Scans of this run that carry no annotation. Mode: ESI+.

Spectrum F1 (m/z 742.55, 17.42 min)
m_z <- c(449.39, 461.36, 621.60, 639.49, 657.59, 675.46)
rel <- c(200, 83, 45, 178, 878, 999)

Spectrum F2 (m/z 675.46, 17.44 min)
m_z <- c(265.27, 405.44, 449.44, 461.43, 497.58, 515.49, 621.60, 639.61, 657.57)
rel <- c(38, 41, 124, 107, 33, 56, 129, 244, 999)

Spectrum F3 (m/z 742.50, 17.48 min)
m_z <- c(449.33, 461.43, 621.52, 639.57, 657.48, 675.58)
rel <- c(191, 82, 32, 157, 920, 999)

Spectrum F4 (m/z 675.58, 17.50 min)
m_z <- c(265.32, 405.31, 449.36, 461.46, 515.53, 603.69, 621.64, 639.53, 657.60)
rel <- c(40, 39, 115, 101, 52, 31, 106, 248, 999)

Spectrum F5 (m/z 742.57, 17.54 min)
m_z <- c(449.41, 461.45, 621.60, 639.49, 657.50, 675.46)
rel <- c(221, 104, 41, 171, 979, 999)

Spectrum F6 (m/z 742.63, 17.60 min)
m_z <- c(449.39, 461.41, 621.57, 639.54, 657.52, 674.93, 675.59)
rel <- c(227, 81, 43, 171, 999, 71, 835)

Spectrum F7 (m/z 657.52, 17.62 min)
m_z <- c(265.18, 331.33, 387.33, 389.41, 429.45, 443.47, 449.36, 451.54, 469.38, 479.35, 487.38, 497.40, 577.54, 595.57, 603.69, 613.63, 621.49, 639.60)
rel <- c(101, 61, 41, 50, 79, 65, 112, 40, 82, 46, 88, 115, 40, 60, 115, 56, 307, 999)

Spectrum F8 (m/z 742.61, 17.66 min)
m_z <- c(449.32, 461.34, 639.48, 657.52, 675.48)
rel <- c(229, 88, 181, 902, 999)

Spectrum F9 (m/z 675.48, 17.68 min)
m_z <- c(265.13, 405.47, 449.39, 461.46, 515.36, 621.67, 639.52, 657.52)
rel <- c(43, 36, 102, 147, 61, 99, 307, 999)

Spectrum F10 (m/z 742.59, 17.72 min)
m_z <- c(449.38, 461.45, 621.60, 639.53, 657.50, 675.50, 689.52)
rel <- c(192, 96, 45, 162, 934, 999, 33)

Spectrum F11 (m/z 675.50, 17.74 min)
m_z <- c(265.28, 449.37, 461.43, 515.53, 621.54, 639.52, 657.54)
rel <- c(54, 122, 117, 78, 121, 300, 999)

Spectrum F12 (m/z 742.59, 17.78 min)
m_z <- c(407.29, 449.33, 461.42, 621.58, 639.53, 657.51, 675.49)
rel <- c(35, 239, 113, 40, 186, 999, 950)

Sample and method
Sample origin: Celastrus orbiculatus
Mass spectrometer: Thermo LTQ
Study: 20200424 Celastrace orbiculatus CBNU
